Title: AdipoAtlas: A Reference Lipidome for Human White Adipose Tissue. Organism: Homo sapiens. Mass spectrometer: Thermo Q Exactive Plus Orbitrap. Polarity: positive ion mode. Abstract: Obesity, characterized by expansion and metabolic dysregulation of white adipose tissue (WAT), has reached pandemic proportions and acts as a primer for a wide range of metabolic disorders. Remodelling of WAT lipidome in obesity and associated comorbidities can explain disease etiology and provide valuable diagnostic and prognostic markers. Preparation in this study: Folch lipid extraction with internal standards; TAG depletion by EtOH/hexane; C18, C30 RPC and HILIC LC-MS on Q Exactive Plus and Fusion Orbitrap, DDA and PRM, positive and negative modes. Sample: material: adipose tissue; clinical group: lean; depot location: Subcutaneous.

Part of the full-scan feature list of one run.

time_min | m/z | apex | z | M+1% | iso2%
22.00 | 688.600 | 5.8e5 | - | - | -
22.01 | 651.648 | 8.6e5 | - | - | -
22.02 | 160.023 | 7.8e5 | - | - | -
22.03 | 177.055 | 3.2e6 | - | - | -
22.03 | 673.629 | 1.7e6 | 1 | 25 | -
22.03 | 403.357 | 8.2e5 | 1 | 27 | -
22.03 | 650.644 | 1.7e6 | - | - | -
22.05 | 672.626 | 4.0e6 | - | - | -
22.05 | 170.066 | 6.5e5 | - | - | -
22.07 | 699.595 | 1.3e6 | - | - | -
22.07 | 216.923 | 8.5e5 | - | - | -
22.08 | 721.577 | 1.2e6 | 1 | 57 | 12
22.09 | 141.000 | 5.2e6 | - | - | -
22.10 | 700.598 | 5.2e5 | - | - | -
22.10 | 164.921 | 5.0e5 | - | - | -
22.12 | 288.922 | 1.1e6 | - | - | -
22.14 | 214.095 | 1.8e6 | 1 | 10 | -
22.17 | 141.000 | 5.1e6 | - | - | -
22.19 | 226.951 | 4.0e6 | - | - | -
22.22 | 214.084 | 1.9e6 | - | - | -
22.22 | 158.154 | 1.1e6 | - | - | -
22.22 | 103.956 | 9.5e5 | - | - | -
22.23 | 214.095 | 1.3e6 | - | - | -
22.25 | 223.096 | 1.7e6 | - | - | -
22.25 | 897.751 | 1.1e6 | - | - | -
22.25 | 871.736 | 7.5e5 | - | - | -
22.27 | 214.085 | 1.8e6 | - | - | -
22.29 | 160.023 | 7.3e5 | - | - | -
22.31 | 898.754 | 7.2e5 | - | - | -
22.34 | 976.778 | 6.4e5 | 1 | 65 | -
22.35 | 125.986 | 1.1e6 | - | - | -
22.37 | 121.123 | 1.6e6 | - | - | -
22.41 | 664.660 | 4.6e6 | 1 | 54 | 10
22.41 | 738.660 | 1.9e6 | 1 | 48 | 14
22.41 | 743.615 | 1.7e6 | - | - | -
22.41 | 646.649 | 1.6e6 | 1 | 48 | 15
22.41 | 702.616 | 1.1e6 | 1 | 43 | -
22.41 | 759.589 | 5.9e5 | - | - | -
22.43 | 141.000 | 5.0e6 | - | - | -
22.43 | 712.644 | 8.5e5 | 1 | 57 | 13
22.43 | 744.619 | 7.9e5 | - | - | -
22.43 | 717.600 | 7.1e5 | 1 | 50 | 14
22.44 | 177.055 | 3.3e6 | - | - | -
22.44 | 223.096 | 1.7e6 | - | - | -
22.46 | 141.000 | 5.6e6 | - | - | -
22.47 | 214.084 | 1.7e6 | - | - | -
22.48 | 177.055 | 3.3e6 | - | - | -
22.49 | 769.631 | 2.1e6 | 1 | 49 | -
22.49 | 764.676 | 1.9e6 | 1 | 54 | 11
22.49 | 790.691 | 1.5e6 | 1 | 50 | -
22.49 | 811.620 | 6.2e5 | 1 | 64 | -
22.51 | 214.095 | 1.5e6 | 1 | 10 | -
22.52 | 114.092 | 1.8e6 | - | - | -
22.52 | 785.605 | 7.0e5 | - | - | -
22.53 | 795.647 | 1.5e6 | 1 | 57 | 17
22.55 | 171.138 | 5.5e5 | - | - | -
22.56 | 149.023 | 3.1e6 | - | - | -
22.58 | 214.084 | 1.8e6 | - | - | -
22.60 | 177.055 | 3.2e6 | - | - | -
22.60 | 805.706 | 2.5e6 | 1 | 61 | 16
22.60 | 827.688 | 7.2e5 | 1 | 59 | -
22.61 | 141.000 | 5.5e6 | - | - | -
22.61 | 215.089 | 1.7e6 | - | - | -
22.62 | 214.095 | 1.6e6 | - | - | -
22.62 | 430.914 | 8.2e5 | - | - | -
22.63 | 821.662 | 1.6e6 | 1 | 53 | 18
22.63 | 816.706 | 1.3e6 | 1 | 58 | -
22.63 | 403.357 | 6.8e5 | 1 | 26 | -
22.63 | 837.636 | 6.2e5 | 1 | 68 | -
22.65 | 216.923 | 1.1e6 | - | - | -
22.66 | 226.951 | 4.4e6 | - | - | -
22.66 | 146.980 | 2.4e6 | - | - | -
22.73 | 842.723 | 6.3e5 | 1 | 83 | -
22.74 | 216.923 | 1.1e6 | - | - | -
22.75 | 177.055 | 3.4e6 | - | - | -
22.75 | 214.095 | 1.4e6 | - | - | -
22.75 | 102.128 | 5.7e5 | - | - | -
22.78 | 847.678 | 8.4e5 | 1 | 59 | 19
22.78 | 284.295 | 6.2e5 | - | - | -
22.79 | 338.342 | 8.6e5 | - | - | -
22.80 | 252.045 | 6.3e5 | - | - | -
22.80 | 163.133 | 5.5e5 | - | - | -
22.84 | 899.767 | 6.5e5 | 1 | 77 | 22
22.85 | 223.096 | 1.7e6 | - | - | -
22.86 | 362.926 | 9.3e5 | - | - | -
22.86 | 498.901 | 5.1e5 | - | - | -
22.87 | 141.000 | 5.5e6 | - | - | -
22.88 | 149.023 | 3.2e6 | - | - | -
22.88 | 236.071 | 2.4e6 | 1 | 12 | -
22.88 | 158.964 | 1.1e6 | - | - | -
22.90 | 145.017 | 7.1e5 | - | - | -
22.91 | 591.496 | 8.7e5 | 1 | 42 | -
22.91 | 873.693 | 6.4e5 | - | - | -
22.92 | 677.551 | 9.4e5 | 1 | 55 | 8
22.92 | 672.595 | 8.9e5 | 1 | 46 | -
22.93 | 226.951 | 4.2e6 | - | - | -
22.93 | 577.480 | 5.3e5 | 1 | 41 | -
22.95 | 177.055 | 3.5e6 | - | - | -
22.95 | 214.084 | 1.8e6 | - | - | -
22.97 | 141.000 | 5.3e6 | - | - | -
22.98 | 214.085 | 1.8e6 | - | - | -
22.98 | 214.095 | 1.7e6 | 1 | 11 | -
22.98 | 102.092 | 5.0e6 | 1 | 5 | -
23.01 | 813.636 | 1.5e6 | 1 | 51 | -
23.01 | 868.738 | 5.7e5 | 1 | 69 | -
23.02 | 797.662 | 4.8e6 | 1 | 52 | -
23.02 | 772.650 | 2.0e6 | - | - | -
23.02 | 223.096 | 1.7e6 | - | - | -
23.02 | 787.621 | 1.1e6 | 1 | 49 | -
23.03 | 215.089 | 1.7e6 | - | - | -
23.04 | 141.000 | 5.7e6 | - | - | -
23.04 | 177.055 | 3.4e6 | 1 | 14 | -
23.05 | 771.647 | 4.1e6 | - | - | -
23.05 | 212.074 | 2.5e6 | - | - | -
23.05 | 223.096 | 1.6e6 | - | - | -
23.05 | 773.653 | 6.7e5 | 1 | 21 | -
23.05 | 799.669 | 8.4e5 | 1 | 18 | -
23.09 | 740.676 | 2.1e6 | 1 | 49 | 14
23.09 | 215.087 | 9.9e5 | - | - | -
23.10 | 745.631 | 1.0e6 | 1 | 52 | -
23.11 | 214.084 | 2.1e6 | - | - | -
23.12 | 121.123 | 1.6e6 | - | - | -
23.14 | 823.678 | 5.4e6 | - | - | -
23.15 | 825.684 | 9.2e5 | 1 | 23 | -
23.17 | 125.986 | 7.7e5 | - | - | -
23.18 | 824.681 | 3.1e6 | - | - | -
23.18 | 839.652 | 1.4e6 | 1 | 64 | -
23.18 | 101.079 | 7.2e5 | - | - | -
23.20 | 214.095 | 1.8e6 | - | - | -
23.21 | 214.084 | 2.0e6 | - | - | -
23.23 | 121.123 | 1.8e6 | - | - | -
23.24 | 226.951 | 4.1e6 | - | - | -
23.24 | 177.055 | 3.2e6 | - | - | -
23.24 | 159.011 | 3.1e6 | - | - | -
23.25 | 849.693 | 3.9e6 | 1 | 59 | 20
23.25 | 865.668 | 1.1e6 | 1 | 65 | -
23.26 | 845.742 | 3.4e6 | 1 | 28 | -
23.29 | 223.096 | 1.7e6 | - | - | -
23.29 | 892.687 | 5.3e5 | - | - | -
23.30 | 177.055 | 3.4e6 | - | - | -
23.31 | 870.754 | 4.0e6 | 1 | 61 | -
23.31 | 875.709 | 2.9e6 | 1 | 57 | -
23.32 | 896.769 | 2.6e6 | 1 | 60 | -
23.32 | 901.725 | 1.8e6 | 1 | 57 | -
23.32 | 806.723 | 1.3e6 | 1 | 55 | 16
23.32 | 780.707 | 9.7e5 | 1 | 58 | -
23.32 | 891.683 | 8.0e5 | - | - | -
23.32 | 894.754 | 5.5e5 | 1 | 83 | -
23.33 | 811.678 | 8.1e5 | 1 | 64 | 26
23.33 | 917.699 | 5.2e5 | 1 | 61 | -
23.34 | 214.084 | 1.8e6 | - | - | -
23.34 | 160.023 | 8.4e5 | - | - | -
23.35 | 785.662 | 5.8e5 | - | - | -
23.36 | 214.095 | 1.4e6 | - | - | -
23.38 | 214.084 | 2.0e6 | - | - | -
23.38 | 214.095 | 1.3e6 | - | - | -
23.39 | 145.017 | 6.5e5 | - | - | -
23.40 | 177.055 | 3.3e6 | - | - | -
23.40 | 838.697 | 5.0e5 | 1 | 32 | -
23.41 | 832.738 | 1.2e6 | 1 | 56 | 18
23.42 | 214.085 | 1.8e6 | - | - | -
23.42 | 223.096 | 1.7e6 | - | - | -
23.43 | 102.092 | 4.1e6 | 1 | 7 | -
23.43 | 837.694 | 8.7e5 | - | - | -
23.43 | 920.769 | 7.1e5 | 1 | 63 | -
23.43 | 925.725 | 5.5e5 | 1 | 58 | -
23.44 | 141.000 | 5.7e6 | - | - | -
23.46 | 863.709 | 5.2e5 | - | - | -
23.47 | 177.055 | 3.2e6 | - | - | -
23.49 | 705.582 | 9.5e5 | 1 | 51 | 9
23.49 | 858.754 | 7.3e5 | 1 | 68 | 22
23.51 | 927.740 | 6.7e5 | - | - | -
23.52 | 144.982 | 2.7e6 | - | - | -
23.52 | 223.096 | 1.6e6 | - | - | -
23.53 | 141.000 | 5.4e6 | - | - | -
23.53 | 214.084 | 1.9e6 | - | - | -
23.54 | 841.667 | 1.2e6 | - | - | -
23.55 | 160.023 | 8.5e5 | - | - | -
23.55 | 103.956 | 4.8e5 | - | - | -
23.56 | 700.627 | 1.8e6 | 1 | 49 | 10
23.57 | 121.122 | 1.6e6 | - | - | -
23.57 | 827.700 | 1.2e6 | 1 | 21 | -
23.57 | 815.652 | 6.6e5 | - | - | -
23.59 | 922.785 | 2.1e6 | 1 | 67 | 23
23.62 | 826.697 | 4.3e6 | - | - | -
23.62 | 799.678 | 3.8e6 | 1 | 54 | 15
23.62 | 842.671 | 9.1e5 | - | - | -
23.62 | 521.456 | 5.8e5 | 1 | 26 | -
23.63 | 141.000 | 5.7e6 | 1 | 9 | -
23.63 | 159.030 | 1.4e6 | - | - | -
23.64 | 867.683 | 1.4e6 | - | - | -
23.64 | 797.732 | 7.1e5 | - | - | -
23.65 | 159.011 | 3.0e6 | - | - | -
23.65 | 177.055 | 2.6e6 | - | - | -
23.65 | 773.662 | 7.7e5 | 1 | 58 | 16
23.70 | 868.686 | 8.2e5 | 1 | 31 | 11
23.74 | 102.128 | 5.5e5 | - | - | -
23.75 | 214.095 | 1.9e6 | 1 | 10 | -
23.75 | 121.122 | 1.8e6 | - | - | -
23.75 | 901.794 | 6.1e5 | 1 | 20 | -
23.76 | 903.740 | 4.3e6 | 1 | 68 | 19
23.76 | 893.699 | 2.0e6 | - | - | -
23.76 | 919.715 | 8.4e5 | 1 | 63 | -
23.78 | 214.085 | 1.9e6 | - | - | -
23.81 | 878.728 | 5.1e6 | 1 | 31 | 6
23.81 | 159.011 | 3.3e6 | - | - | -
23.81 | 121.123 | 1.7e6 | - | - | -
23.81 | 894.702 | 1.0e6 | 1 | 27 | -
23.81 | 922.785 | 2.2e6 | 1 | 58 | -
23.81 | 836.760 | 8.7e5 | - | - | -
23.81 | 928.744 | 5.9e5 | - | - | -
23.81 | 948.800 | 5.8e5 | 1 | 73 | -
23.82 | 144.982 | 2.7e6 | - | - | -
23.85 | 177.055 | 2.8e6 | - | - | -
23.86 | 141.000 | 5.6e6 | - | - | -
23.88 | 839.709 | 2.0e6 | 1 | 53 | -
23.88 | 927.740 | 8.0e5 | - | - | -
23.89 | 834.754 | 5.0e6 | 1 | 57 | -
23.89 | 860.769 | 4.2e6 | 1 | 60 | -
23.89 | 808.738 | 4.0e6 | 1 | 46 | 13
23.89 | 886.785 | 1.6e6 | 1 | 63 | 17
23.89 | 813.694 | 1.2e6 | 1 | 62 | 23
23.90 | 223.096 | 1.5e6 | - | - | -
23.92 | 214.084 | 2.2e6 | - | - | -
23.92 | 158.964 | 9.2e5 | - | - | -
23.94 | 865.725 | 2.0e6 | 1 | 58 | 17
23.94 | 782.723 | 9.6e5 | 1 | 61 | 16
23.95 | 862.776 | 7.9e5 | - | - | -
23.95 | 951.820 | 7.7e5 | 1 | 31 | -
23.95 | 891.740 | 7.0e5 | - | - | -
23.95 | 955.772 | 5.2e5 | 1 | 80 | -
23.97 | 160.023 | 8.4e5 | - | - | -
23.99 | 144.982 | 2.8e6 | - | - | -
23.99 | 223.096 | 1.4e6 | - | - | -
24.01 | 177.055 | 3.1e6 | - | - | -
24.01 | 929.756 | 2.3e6 | 1 | 68 | 25
24.01 | 950.816 | 1.1e6 | - | - | -
24.01 | 945.730 | 5.5e5 | - | - | -
24.04 | 160.023 | 9.1e5 | 1 | 7 | -
24.05 | 214.084 | 2.1e6 | - | - | -
24.07 | 121.122 | 1.9e6 | - | - | -
24.07 | 223.096 | 1.4e6 | - | - | -
24.08 | 214.094 | 1.3e6 | 1 | 18 | -
24.09 | 869.699 | 1.7e6 | - | - | -
24.10 | 854.728 | 5.2e6 | 1 | 29 | -
24.10 | 575.503 | 6.6e5 | - | - | -
24.11 | 114.092 | 1.3e6 | - | - | -
24.13 | 905.756 | 4.3e6 | 1 | 59 | -
24.13 | 827.709 | 4.3e6 | 1 | 47 | 17
24.13 | 903.810 | 2.0e6 | - | - | -
24.13 | 549.487 | 1.3e6 | 1 | 32 | -
24.13 | 870.702 | 9.6e5 | - | - | -
24.13 | 214.085 | 1.4e6 | - | - | -
24.13 | 577.518 | 5.3e5 | 1 | 42 | -
24.14 | 103.956 | 5.3e5 | - | - | -
24.15 | 102.092 | 2.8e6 | - | - | -
24.15 | 214.095 | 1.9e6 | - | - | -
24.16 | 144.982 | 2.3e6 | - | - | -
24.16 | 907.762 | 8.1e5 | - | - | -
24.16 | 215.095 | 6.0e5 | - | - | -
24.17 | 100.088 | 2.0e6 | - | - | -
24.17 | 149.023 | 1.9e6 | - | - | -
24.17 | 100.199 | 1.2e6 | - | - | -
24.17 | 100.087 | 8.1e5 | - | - | -
24.17 | 921.731 | 7.3e5 | - | - | -
24.19 | 523.472 | 7.0e5 | - | - | -
24.20 | 843.683 | 7.2e5 | - | - | -
24.21 | 159.011 | 2.8e6 | - | - | -
24.21 | 149.023 | 2.1e6 | - | - | -
24.21 | 215.089 | 2.0e6 | - | - | -
24.21 | 216.094 | 1.2e6 | - | - | -
24.22 | 144.982 | 2.5e6 | - | - | -
24.23 | 102.092 | 4.3e6 | 1 | 7 | -
24.23 | 926.816 | 2.7e6 | 1 | 69 | 21
24.23 | 895.714 | 1.9e6 | 1 | 70 | -
24.23 | 100.088 | 1.6e6 | - | - | -
24.23 | 878.797 | 8.3e5 | - | - | -
24.23 | 874.740 | 6.0e5 | - | - | -
24.23 | 947.727 | 4.9e5 | 1 | 75 | -
24.24 | 214.085 | 1.8e6 | - | - | -
24.24 | 121.122 | 1.8e6 | - | - | -
24.25 | 141.000 | 5.3e6 | - | - | -
24.26 | 160.023 | 8.4e5 | - | - | -
24.26 | 801.694 | 7.3e5 | 1 | 54 | -
24.30 | 233.112 | 5.1e5 | - | - | -
24.31 | 144.982 | 3.0e6 | - | - | -
24.32 | 102.092 | 2.8e6 | - | - | -
24.32 | 214.084 | 2.0e6 | - | - | -
24.32 | 159.030 | 1.2e6 | - | - | -
24.33 | 226.951 | 2.8e6 | - | - | -
24.34 | 189.097 | 7.1e5 | - | - | -
24.35 | 159.030 | 1.4e6 | - | - | -
24.36 | 160.023 | 8.8e5 | - | - | -
24.37 | 141.000 | 5.8e6 | - | - | -
24.39 | 214.085 | 1.9e6 | - | - | -
24.40 | 888.801 | 3.2e6 | 1 | 61 | 19
24.40 | 893.756 | 1.2e6 | 1 | 62 | 23
24.40 | 952.832 | 7.7e5 | 1 | 68 | 22
24.41 | 226.951 | 3.5e6 | - | - | -
24.41 | 867.740 | 2.9e6 | 1 | 61 | -
24.41 | 121.123 | 2.0e6 | - | - | -
24.41 | 883.715 | 7.5e5 | - | - | -
24.41 | 932.775 | 7.3e5 | - | - | -
24.43 | 144.982 | 3.0e6 | - | - | -
24.43 | 430.914 | 7.0e5 | - | - | -
24.44 | 220.935 | 5.2e5 | - | - | -
24.45 | 159.011 | 3.2e6 | - | - | -
24.45 | 118.065 | 1.7e6 | - | - | -
24.45 | 223.096 | 1.7e6 | - | - | -
24.45 | 216.923 | 8.0e5 | - | - | -
24.47 | 836.770 | 5.0e6 | 1 | 56 | 17
24.47 | 177.055 | 2.9e6 | - | - | -
24.47 | 841.725 | 2.3e6 | 1 | 57 | 19
24.47 | 362.926 | 8.5e5 | 1 | 7 | -
24.47 | 869.747 | 6.2e5 | 1 | 23 | -
24.48 | 931.772 | 1.2e6 | - | - | -
24.49 | 144.982 | 2.9e6 | - | - | -
24.49 | 149.023 | 2.7e6 | - | - | -
24.50 | 158.964 | 9.1e5 | - | - | -
24.51 | 141.000 | 5.4e6 | - | - | -
24.51 | 226.951 | 3.8e6 | 1 | 4 | -
24.51 | 114.092 | 1.5e6 | - | - | -
24.51 | 216.923 | 8.3e5 | - | - | -
24.52 | 810.754 | 9.6e5 | 1 | 60 | -
24.53 | 159.030 | 1.3e6 | - | - | -
24.54 | 236.071 | 2.0e6 | 1 | 11 | -
24.55 | 288.922 | 6.1e5 | - | - | -
24.58 | 223.096 | 1.5e6 | - | - | -
24.58 | 160.023 | 8.5e5 | - | - | -
24.58 | 145.017 | 7.0e5 | - | - | -
24.59 | 923.746 | 1.6e6 | 1 | 71 | 19
24.60 | 908.775 | 4.6e6 | 1 | 33 | -
24.63 | 100.423 | 1.1e6 | - | - | -
24.64 | 214.084 | 2.2e6 | - | - | -
24.64 | 910.781 | 1.9e6 | 1 | 55 | 18
24.64 | 100.311 | 1.1e6 | - | - | -
24.65 | 100.312 | 2.8e6 | 3 | 26 | -
24.65 | 100.535 | 5.1e5 | - | - | -
24.66 | 159.011 | 2.9e6 | - | - | -
24.67 | 149.023 | 2.1e6 | - | - | -
24.67 | 214.095 | 1.7e6 | - | - | -
24.68 | 324.207 | 6.1e5 | - | - | -
24.69 | 907.832 | 2.6e6 | 1 | 20 | -
24.70 | 603.534 | 1.2e6 | 1 | 37 | -
24.70 | 100.311 | 1.2e6 | 3 | 25 | -
24.70 | 880.813 | 1.0e6 | - | - | -
24.70 | 876.756 | 8.9e5 | - | - | -
24.72 | 141.000 | 5.3e6 | - | - | -
24.72 | 118.065 | 1.5e6 | - | - | -
24.73 | 214.095 | 1.7e6 | - | - | -
24.75 | 215.096 | 5.1e5 | - | - | -
24.76 | 114.092 | 1.3e6 | - | - | -
24.76 | 949.743 | 7.6e5 | 1 | 54 | -
24.77 | 928.832 | 2.8e6 | 1 | 66 | 21
24.77 | 897.730 | 2.6e6 | 1 | 54 | 20
24.77 | 212.074 | 2.5e6 | - | - | -
24.77 | 577.519 | 1.8e6 | 1 | 47 | -
24.77 | 121.122 | 1.9e6 | 1 | 10 | -
24.78 | 141.000 | 5.4e6 | - | - | -
24.83 | 141.000 | 5.1e6 | - | - | -
24.83 | 177.055 | 2.5e6 | - | - | -
24.84 | 827.779 | 1.8e6 | 1 | 51 | -
24.84 | 871.714 | 1.2e6 | 1 | 64 | 19
24.84 | 551.503 | 8.1e5 | 1 | 42 | 11
24.85 | 170.066 | 7.5e5 | - | - | -
24.88 | 118.065 | 1.7e6 | - | - | -
24.92 | 829.725 | 1.5e6 | 1 | 51 | 17
24.93 | 214.084 | 2.0e6 | - | - | -
24.94 | 177.055 | 2.8e6 | - | - | -
24.94 | 1351.873 | 6.9e5 | - | - | -
24.95 | 121.123 | 2.1e6 | - | - | -
24.95 | 864.801 | 2.1e6 | 1 | 56 | -
24.96 | 160.023 | 8.4e5 | - | - | -
24.99 | 177.055 | 3.0e6 | - | - | -
24.99 | 223.096 | 1.5e6 | - | - | -
25.01 | 916.832 | 6.0e5 | - | - | -
25.03 | 1352.372 | 7.2e5 | 1 | 78 | -
25.05 | 102.092 | 3.1e6 | - | - | -
25.05 | 890.816 | 2.7e6 | 1 | 54 | 19
25.05 | 895.772 | 1.6e6 | 1 | 60 | -
25.08 | 223.096 | 1.4e6 | - | - | -
25.09 | 214.095 | 1.6e6 | - | - | -
25.09 | 145.017 | 7.0e5 | - | - | -
25.10 | 101.079 | 8.0e5 | - | - | -
25.10 | 911.746 | 5.2e5 | - | - | -
25.12 | 158.964 | 1.1e6 | - | - | -
25.12 | 216.923 | 9.6e5 | - | - | -
25.12 | 1352.872 | 6.3e5 | - | - | -
25.14 | 869.756 | 1.2e6 | 1 | 61 | -
25.14 | 1351.372 | 5.0e5 | - | - | -
25.15 | 149.023 | 2.8e6 | - | - | -
25.16 | 121.123 | 1.7e6 | - | - | -
25.18 | 223.096 | 1.5e6 | - | - | -
25.19 | 217.089 | 1.5e6 | 1 | 7 | -
25.21 | 159.011 | 3.2e6 | - | - | -
25.22 | 177.055 | 3.0e6 | - | - | -
25.22 | 214.084 | 1.8e6 | - | - | -
25.22 | 214.095 | 1.7e6 | - | - | -
25.22 | 159.030 | 1.3e6 | - | - | -
25.24 | 218.084 | 7.5e5 | - | - | -
